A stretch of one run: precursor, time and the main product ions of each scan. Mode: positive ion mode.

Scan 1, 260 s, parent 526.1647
strong (>30%): 163.0754 105.0335
medium (5-30%): 526.1661 330.0194 322.0505 304.0397 264.0082
weak (<5%): 410.0811 164.0787 133.1014 95.0492

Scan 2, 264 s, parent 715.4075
strong (>30%): 285.0782 267.0677 245.0471
medium (5-30%): 385.1673 367.1570 349.1465 268.0705 229.0521 81.0337
weak (<5%): 386.1701 368.1607 350.1496 286.0804 275.0571 273.0418 271.0624 263.0575 257.0827 246.0503 227.0368 131.0860 105.0700 95.0491 93.0698 91.0543 83.0493 81.0701 79.0545

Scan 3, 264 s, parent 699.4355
strong (>30%): 369.1951
medium (5-30%): 387.2056 370.1980 351.1841 333.1732 269.1058 229.0749 81.0337
weak (<5%): 287.1157 251.0950 247.0852 241.1103 131.0854 105.0700 95.0493 91.0542 83.0493 81.0702 79.0544

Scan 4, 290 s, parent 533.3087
strong (>30%): 533.3116
medium (5-30%): 475.2690 417.2271 333.2025 333.1664 307.1534 221.1169 215.0885 193.1202 191.1053 184.0733 157.1021 145.1005 127.1120 127.0756 121.0650 109.1017 109.0652 107.0856 105.9017 104.1069 97.0649 95.0856 93.0703 83.0493 79.9851
weak (<5%): 147.1170 85.8853 69.0703 55.9453 55.0545

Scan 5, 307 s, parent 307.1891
strong (>30%): 307.1886 289.1797 191.1068 149.0599 123.0805 71.0858
medium (5-30%): 271.1695 263.0800 261.1846 245.0695 243.1751 207.1015 205.1226 185.1363 177.0912 165.0912 163.1121 153.0907 151.1114 151.0756 125.0963 121.0650 111.0804 109.1013 107.0856 105.0699 105.0336 99.0803 95.0856 93.0699 83.0857 81.0700 79.0545 67.0545 59.0497 55.0547

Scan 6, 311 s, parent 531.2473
strong (>30%): 303.1112 219.0542
medium (5-30%): 457.1746 429.1793 401.1125 321.1220 285.1008 275.1168 237.0645 207.0541 201.0434 189.0434
weak (<5%): 373.1176 355.1064 304.1142 261.1007 257.1060 225.0647 220.0579

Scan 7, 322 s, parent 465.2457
strong (>30%): 465.2408 89.0598
medium (5-30%): 221.1179 195.1005 193.1221 175.1126 167.0706 161.0963 147.1166 145.1021 135.0804 133.1022 125.0963 123.0418 121.1014 119.0854 109.1018 107.0855 105.0699 99.0806 99.0444 97.1011 97.0649 95.0860 95.0494 93.0698 91.0543 83.0859 83.0493 81.0701 79.0545 71.0861 71.0493 69.0702 67.0548 55.0548

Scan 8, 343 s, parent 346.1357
strong (>30%): 341.1309 190.9534 172.9428
medium (5-30%): 323.1198 154.9322 136.9213 56.9653
weak (<5%): 342.1331 261.1753 243.1625 208.9640

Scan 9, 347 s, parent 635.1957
strong (>30%): 283.0263 265.0158 149.0599 105.0336
medium (5-30%): 387.0528 369.0423 343.0270 325.0158 239.0004 220.9899 212.9847 150.9843 150.0634
weak (<5%): 635.1994 555.2410 345.1505 284.0291 194.9737 182.9743 176.9998 106.0369 105.0697 95.0492

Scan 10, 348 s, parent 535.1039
strong (>30%): 149.0599 105.0336
medium (5-30%): 343.0267 283.0262 265.0157 239.0003 220.9898 212.9846 150.9842
weak (<5%): 491.0790 194.9740 150.0633

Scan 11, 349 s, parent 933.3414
strong (>30%): 619.2258 451.0373 371.0808 197.0122 149.0599
medium (5-30%): 620.2274 469.0485 452.0414 327.0539 285.0641 267.0540 223.0278 215.0226 179.0016 105.0337
weak (<5%): 389.0914 372.0832 347.0122 345.0661 241.0391 95.0492

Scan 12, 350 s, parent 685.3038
strong (>30%): 389.1990 371.1885
medium (5-30%): 390.2028 372.1916 369.1762 353.1778 351.1605 335.1669 245.0472 229.0524
weak (<5%): 412.2155 388.2034 387.2052 370.1947 354.1811 342.0556 341.1776 336.1700 333.1474 323.1666 149.0600

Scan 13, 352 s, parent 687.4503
strong (>30%): 389.1988 371.1885
medium (5-30%): 391.2009 390.2021 373.1917 372.1923 353.1780 351.1612 335.1668 245.0471 184.0739
weak (<5%): 369.1745 354.1807 336.1699 333.1508 229.0524

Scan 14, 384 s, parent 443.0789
strong (>30%): 253.0160 163.0756 105.0336
medium (5-30%): 443.0813 339.0324 311.0574 281.0105 235.0052 164.0791 150.9843 148.9897 130.9792
weak (<5%): 357.0416 293.0469 212.9848 209.0251 107.0855 106.0372 95.0857 89.0599 81.0700 57.0703

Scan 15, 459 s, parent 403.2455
strong (>30%): 403.2408
weak (<5%): 367.3217 357.0622 340.9232 331.7981 147.1160 135.1166 133.1013 121.1008 109.1015 105.0704 95.0856 83.0857 81.0699 71.0858 69.0701 67.0547 64.0818 61.9026 57.0703

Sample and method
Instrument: Q Exactive
Study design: Study assesses how swabs used for collecting fecal samples affect LC-MS metabolomics. Swab types S1, S2 and S3 were extracted with water, ethanol or methanol at different concentrations, alongside swab-free blanks and fecal dilution series.
Method: C18 RP-UHPLC Q Exactive positive
Run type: blank
Dataset: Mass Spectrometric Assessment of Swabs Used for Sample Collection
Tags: Swab, metabolomics, GNPS, feces
